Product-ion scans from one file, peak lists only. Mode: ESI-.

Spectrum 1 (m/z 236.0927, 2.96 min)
236.0928;100 | 227.1037;48

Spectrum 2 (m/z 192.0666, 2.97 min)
192.0668;100 | 147.0453;30

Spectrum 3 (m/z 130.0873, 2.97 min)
130.0873;100

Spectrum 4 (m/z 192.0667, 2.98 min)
192.0668;100 | 147.0454;33

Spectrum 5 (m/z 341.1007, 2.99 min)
341.1007;100

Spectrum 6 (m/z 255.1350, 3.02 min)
255.1351;100 | 211.1453;7

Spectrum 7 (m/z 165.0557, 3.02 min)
165.0558;100

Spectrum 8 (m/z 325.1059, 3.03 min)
325.1060;100

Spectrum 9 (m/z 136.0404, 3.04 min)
92.0506;100 | 136.0405;19

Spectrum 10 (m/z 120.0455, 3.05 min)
120.0456;100 | 92.0506;53

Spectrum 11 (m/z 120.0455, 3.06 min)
120.0456;100 | 92.0507;74

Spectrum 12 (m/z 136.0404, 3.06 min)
92.0506;100 | 136.0406;19

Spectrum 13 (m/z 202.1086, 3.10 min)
202.1086;100 | 158.1188;22

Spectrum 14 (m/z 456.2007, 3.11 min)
456.2007;100

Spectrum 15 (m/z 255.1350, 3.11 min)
255.1351;100

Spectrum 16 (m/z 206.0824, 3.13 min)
206.0822;100

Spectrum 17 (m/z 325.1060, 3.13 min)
325.1060;100

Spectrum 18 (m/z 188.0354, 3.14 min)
144.0455;100 | 188.0354;29

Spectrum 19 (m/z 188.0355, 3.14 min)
144.0452;100 | 188.0351;79

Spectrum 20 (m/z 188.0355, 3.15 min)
144.0458;100 | 188.0356;84

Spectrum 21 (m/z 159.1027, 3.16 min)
159.1028;100 | 116.0507;56

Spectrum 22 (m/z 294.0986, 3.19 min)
294.0988;100

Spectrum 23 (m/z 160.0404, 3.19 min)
116.0506;100 | 160.0404;8

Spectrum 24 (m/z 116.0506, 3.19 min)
116.0506;100 | 99.9258;13

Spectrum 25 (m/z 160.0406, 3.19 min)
116.0508;100 | 160.0406;17

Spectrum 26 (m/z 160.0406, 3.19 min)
116.0507;100 | 160.0405;17

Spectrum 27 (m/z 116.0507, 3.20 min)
116.0507;100 | 115.9208;16

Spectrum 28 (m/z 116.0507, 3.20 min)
116.0505;100 | 115.9206;13

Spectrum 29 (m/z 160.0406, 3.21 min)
116.0508;100 | 160.0407;17

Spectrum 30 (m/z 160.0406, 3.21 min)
116.0508;100 | 160.0406;18

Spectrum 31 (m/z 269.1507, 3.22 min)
114.0562;100 | 269.1509;52

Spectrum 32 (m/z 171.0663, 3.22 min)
171.0664;100

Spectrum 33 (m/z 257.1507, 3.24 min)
257.1507;100 | 180.0666;28

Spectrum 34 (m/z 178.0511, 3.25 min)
178.0512;100 | 136.0405;3

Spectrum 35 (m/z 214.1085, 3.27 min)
170.1188;100 | 214.1087;70

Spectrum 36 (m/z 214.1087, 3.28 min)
170.1190;100 | 214.1089;49

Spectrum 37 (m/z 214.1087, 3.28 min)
170.1190;100 | 214.1089;74

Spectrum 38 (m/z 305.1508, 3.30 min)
305.1510;100 | 174.9563;22

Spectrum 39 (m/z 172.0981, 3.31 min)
130.0876;100 | 172.0975;32

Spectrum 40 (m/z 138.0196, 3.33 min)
138.0197;100 | 108.0218;70

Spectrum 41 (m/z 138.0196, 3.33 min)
138.0197;100 | 108.0218;68

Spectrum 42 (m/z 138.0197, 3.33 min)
138.0198;100 | 108.0219;30

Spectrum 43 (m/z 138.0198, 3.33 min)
138.0198;100 | 137.0245;5

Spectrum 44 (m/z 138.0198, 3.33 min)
138.0198;100 | 108.0218;32

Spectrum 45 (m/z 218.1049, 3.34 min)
218.1049;100 | 214.1088;31

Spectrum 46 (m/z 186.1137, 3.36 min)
186.1137;100

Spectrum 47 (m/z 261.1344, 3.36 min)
261.1344;100 | 194.0459;3

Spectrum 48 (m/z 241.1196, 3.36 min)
155.0828;100 | 241.1210;89

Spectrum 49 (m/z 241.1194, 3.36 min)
155.0826;100 | 241.1198;66

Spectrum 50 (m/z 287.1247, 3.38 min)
287.1271;100 | 158.0457;62 | 259.1086;42

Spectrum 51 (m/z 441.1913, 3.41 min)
405.2148;100 | 441.1901;56

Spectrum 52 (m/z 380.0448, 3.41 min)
380.0447;100

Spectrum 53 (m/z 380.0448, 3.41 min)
380.0450;100 | 300.0880;83 | 258.0774;8

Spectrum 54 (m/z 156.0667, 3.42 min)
156.0667;100

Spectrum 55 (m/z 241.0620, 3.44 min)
241.0618;100 | 213.0670;10

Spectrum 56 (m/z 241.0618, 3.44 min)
241.0619;100

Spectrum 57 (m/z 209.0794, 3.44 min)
209.0797;100 | 141.0921;54

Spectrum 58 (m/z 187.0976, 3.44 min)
125.0973;100 | 187.0977;53

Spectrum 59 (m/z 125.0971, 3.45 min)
125.0971;100

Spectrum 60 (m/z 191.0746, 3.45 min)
79.9572;100 | 191.0748;23

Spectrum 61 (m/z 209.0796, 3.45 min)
209.0798;100 | 141.0922;9

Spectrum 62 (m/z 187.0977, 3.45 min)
125.0972;100 | 187.0975;72

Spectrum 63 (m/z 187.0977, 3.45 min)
125.0973;100 | 187.0978;78
